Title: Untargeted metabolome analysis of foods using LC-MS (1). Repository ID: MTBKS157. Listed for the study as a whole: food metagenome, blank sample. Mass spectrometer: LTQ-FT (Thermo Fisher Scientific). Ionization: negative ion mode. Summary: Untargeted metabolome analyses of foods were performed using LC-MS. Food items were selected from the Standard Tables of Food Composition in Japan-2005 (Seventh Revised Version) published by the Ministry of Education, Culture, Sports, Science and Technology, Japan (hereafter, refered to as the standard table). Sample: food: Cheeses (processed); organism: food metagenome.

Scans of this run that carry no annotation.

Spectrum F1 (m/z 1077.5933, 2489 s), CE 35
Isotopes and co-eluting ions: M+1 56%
1034.561 / 100;
1035.574 / 30;
990.655 / 11;
991.724 / 5;
989.871 / 2;
1061.562 / 1

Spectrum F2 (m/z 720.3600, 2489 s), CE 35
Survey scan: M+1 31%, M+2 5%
710.539 / 100;
369.250 / 86;
702.485 / 81;
695.567 / 73;
701.883 / 73;
654.896 / 68;
704.590 / 63;
589.334 / 60;
688.565 / 36;
238.140 / 27

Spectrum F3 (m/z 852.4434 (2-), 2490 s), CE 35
844.241 / 100;
795.730 / 97;
514.678 / 27;
1218.696 / 20;
694.429 / 12;
835.560 / 11;
685.393 / 9;
1217.709 / 9;
354.278 / 9;
1219.652 / 9

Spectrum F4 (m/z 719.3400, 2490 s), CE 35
654.663 / 100;
701.289 / 84;
695.165 / 78;
704.175 / 71;
702.021 / 69;
710.213 / 62;
645.569 / 35;
688.153 / 31;
612.079 / 23;
687.090 / 19

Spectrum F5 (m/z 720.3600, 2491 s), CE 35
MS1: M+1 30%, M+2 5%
655.041 / 100;
369.303 / 96;
710.468 / 88;
701.873 / 81;
702.516 / 80;
695.590 / 77;
704.627 / 65;
589.347 / 61;
688.348 / 32;
238.188 / 30

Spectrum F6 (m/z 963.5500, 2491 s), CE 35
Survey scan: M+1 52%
919.528 / 100;
875.570 / 15;
609.372 / 2;
608.340 / 2;
945.475 / 1;
901.679 / 1

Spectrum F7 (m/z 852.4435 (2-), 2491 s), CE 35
844.146 / 100;
795.669 / 75;
514.730 / 26;
1218.566 / 22;
835.265 / 13;
1219.664 / 12;
354.303 / 11;
796.634 / 10;
694.322 / 10;
685.396 / 9

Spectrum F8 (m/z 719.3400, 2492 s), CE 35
695.219 / 100;
701.376 / 96;
704.222 / 88;
654.456 / 81;
655.197 / 63;
702.138 / 62;
688.099 / 59;
709.941 / 47;
645.798 / 41;
686.418 / 37

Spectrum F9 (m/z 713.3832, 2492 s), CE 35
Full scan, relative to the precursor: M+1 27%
468.317 / 100;
696.362 / 19;
695.416 / 14;
340.356 / 9;
486.324 / 8;
323.281 / 8;
372.232 / 6;
582.308 / 3;
337.099 / 3;
678.383 / 3

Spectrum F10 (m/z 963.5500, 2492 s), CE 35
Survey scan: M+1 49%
919.523 / 100;
875.657 / 13;
945.333 / 2;
901.620 / 1;
608.460 / 1;
709.618 / 1;
609.478 / 1

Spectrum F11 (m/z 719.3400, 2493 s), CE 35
701.312 / 100;
695.140 / 94;
704.143 / 93;
654.442 / 88;
702.033 / 83;
688.229 / 66;
710.158 / 65;
655.201 / 51;
645.714 / 45;
612.089 / 39

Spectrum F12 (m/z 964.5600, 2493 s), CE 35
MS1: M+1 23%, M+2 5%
919.576 / 100;
920.546 / 45;
875.633 / 11;
876.626 / 6;
945.620 / 1
